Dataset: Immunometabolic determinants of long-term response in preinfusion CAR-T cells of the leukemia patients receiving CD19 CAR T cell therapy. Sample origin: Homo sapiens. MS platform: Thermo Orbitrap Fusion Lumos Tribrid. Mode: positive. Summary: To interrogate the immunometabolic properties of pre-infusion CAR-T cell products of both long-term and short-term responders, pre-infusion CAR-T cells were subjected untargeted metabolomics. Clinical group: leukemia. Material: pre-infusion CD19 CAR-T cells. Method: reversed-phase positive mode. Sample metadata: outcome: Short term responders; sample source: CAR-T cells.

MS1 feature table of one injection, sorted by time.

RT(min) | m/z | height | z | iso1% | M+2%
8.20 | 113.964 | 1.1e6 | - | - | -
8.20 | 355.070 | 6.7e5 | 1 | 34 | 20
8.20 | 268.264 | 3.5e5 | - | - | -
8.21 | 124.052 | 9.2e5 | - | - | -
8.22 | 178.286 | 3.9e5 | - | - | -
8.22 | 267.196 | 2.3e5 | - | - | -
8.22 | 259.209 | 2.2e5 | - | - | -
8.22 | 307.189 | 2.0e5 | - | - | -
8.23 | 172.169 | 3.1e5 | - | - | -
8.24 | 402.358 | 6.5e5 | 1 | 29 | -
8.24 | 830.685 | 2.2e5 | - | - | -
8.24 | 369.262 | 1.9e5 | - | - | -
8.24 | 193.122 | 1.8e5 | - | - | -
8.24 | 453.168 | 7.0e5 | - | - | -
8.24 | 629.551 | 3.2e5 | - | - | -
8.25 | 633.139 | 5.9e5 | 1 | 33 | -
8.25 | 352.321 | 2.9e5 | - | - | -
8.26 | 227.201 | 8.0e5 | 1 | 15 | -
8.27 | 111.020 | 9.7e5 | - | - | -
8.27 | 251.128 | 5.6e5 | - | - | -
8.27 | 191.180 | 3.3e5 | - | - | -
8.27 | 473.265 | 3.0e5 | 1 | 30 | -
8.28 | 113.964 | 1.3e6 | - | - | -
8.28 | 281.138 | 4.4e5 | 1 | 23 | -
8.28 | 488.301 | 2.6e5 | 1 | 33 | -
8.28 | 195.102 | 2.3e5 | - | - | -
8.29 | 119.085 | 1.2e6 | 1 | 9 | -
8.29 | 123.055 | 7.7e5 | - | - | -
8.29 | 460.270 | 6.4e5 | - | - | -
8.29 | 135.080 | 3.9e5 | - | - | -
8.29 | 439.200 | 2.6e5 | - | - | -
8.29 | 851.398 | 2.6e5 | 1 | 49 | -
8.29 | 552.411 | 1.9e5 | - | - | -
8.30 | 124.052 | 9.4e5 | - | - | -
8.30 | 437.214 | 4.2e5 | 1 | 31 | -
8.30 | 397.201 | 2.2e5 | - | - | -
8.30 | 135.117 | 2.1e5 | - | - | -
8.31 | 372.347 | 2.7e5 | - | - | -
8.31 | 149.060 | 2.4e5 | - | - | -
8.31 | 502.293 | 2.1e5 | - | - | -
8.32 | 295.227 | 1.3e6 | 1 | 21 | -
8.32 | 736.448 | 8.0e5 | 1 | 42 | -
8.32 | 335.220 | 5.8e5 | 1 | 21 | -
8.32 | 288.253 | 5.0e5 | 1 | 24 | -
8.32 | 508.384 | 3.7e5 | 1 | 34 | -
8.32 | 741.404 | 2.5e5 | 1 | 38 | -
8.32 | 169.977 | 2.4e5 | - | - | -
8.32 | 186.185 | 2.1e5 | - | - | -
8.33 | 378.212 | 9.9e5 | 1 | 19 | -
8.33 | 420.332 | 5.5e5 | 1 | 26 | -
8.33 | 464.358 | 5.1e5 | 1 | 32 | -
8.33 | 376.306 | 4.4e5 | 1 | 27 | -
8.33 | 313.238 | 2.2e5 | 1 | 22 | -
8.33 | 121.101 | 1.8e5 | - | - | -
8.34 | 426.358 | 7.9e5 | 1 | 25 | -
8.34 | 110.020 | 3.9e5 | - | - | -
8.35 | 113.964 | 1.2e6 | - | - | -
8.35 | 178.283 | 4.6e5 | - | - | -
8.35 | 170.096 | 1.8e5 | - | - | -
8.36 | 124.052 | 8.3e5 | - | - | -
8.36 | 181.159 | 2.2e5 | - | - | -
8.37 | 355.266 | 2.0e5 | - | - | -
8.37 | 159.969 | 1.8e5 | - | - | -
8.38 | 141.959 | 9.2e5 | - | - | -
8.38 | 178.286 | 4.7e5 | - | - | -
8.38 | 100.510 | 3.3e5 | - | - | -
8.38 | 165.983 | 2.8e5 | - | - | -
8.38 | 526.293 | 1.7e5 | - | - | -
8.38 | 392.255 | 9.7e5 | 1 | 20 | -
8.38 | 342.337 | 6.3e5 | 1 | 25 | -
8.38 | 614.643 | 4.2e5 | - | - | -
8.39 | 326.378 | 4.3e5 | - | - | -
8.40 | 494.812 | 6.7e5 | - | - | -
8.40 | 112.018 | 5.7e5 | - | - | -
8.40 | 303.884 | 1.7e5 | - | - | -
8.41 | 182.985 | 9.7e5 | - | - | -
8.41 | 141.959 | 9.3e5 | - | - | -
8.41 | 124.052 | 9.0e5 | - | - | -
8.41 | 154.990 | 6.8e5 | - | - | -
8.41 | 223.988 | 3.7e5 | - | - | -
8.41 | 172.956 | 1.9e5 | - | - | -
8.42 | 354.285 | 2.1e5 | - | - | -
8.42 | 612.628 | 1.7e5 | - | - | -
8.43 | 358.368 | 7.2e5 | 1 | 22 | -
8.43 | 367.246 | 3.4e5 | - | - | -
8.44 | 327.253 | 3.3e5 | 1 | 20 | -
8.44 | 353.251 | 2.6e5 | - | - | -
8.45 | 368.352 | 9.4e5 | 1 | 27 | -
8.46 | 502.293 | 3.8e5 | 1 | 25 | -
8.47 | 297.243 | 2.8e5 | - | - | -
8.47 | 432.238 | 2.5e5 | - | - | -
8.47 | 460.270 | 2.0e5 | - | - | -
8.47 | 453.168 | 3.3e5 | 1 | 21 | -
8.48 | 295.227 | 7.6e5 | - | - | -
8.48 | 223.064 | 5.6e5 | - | - | -
8.48 | 297.083 | 3.4e5 | - | - | -
8.49 | 200.201 | 1.0e6 | 1 | 10 | -
8.49 | 477.180 | 5.0e5 | 1 | 26 | -
8.49 | 178.286 | 4.4e5 | - | - | -
8.50 | 124.052 | 8.0e5 | 1 | 10 | -
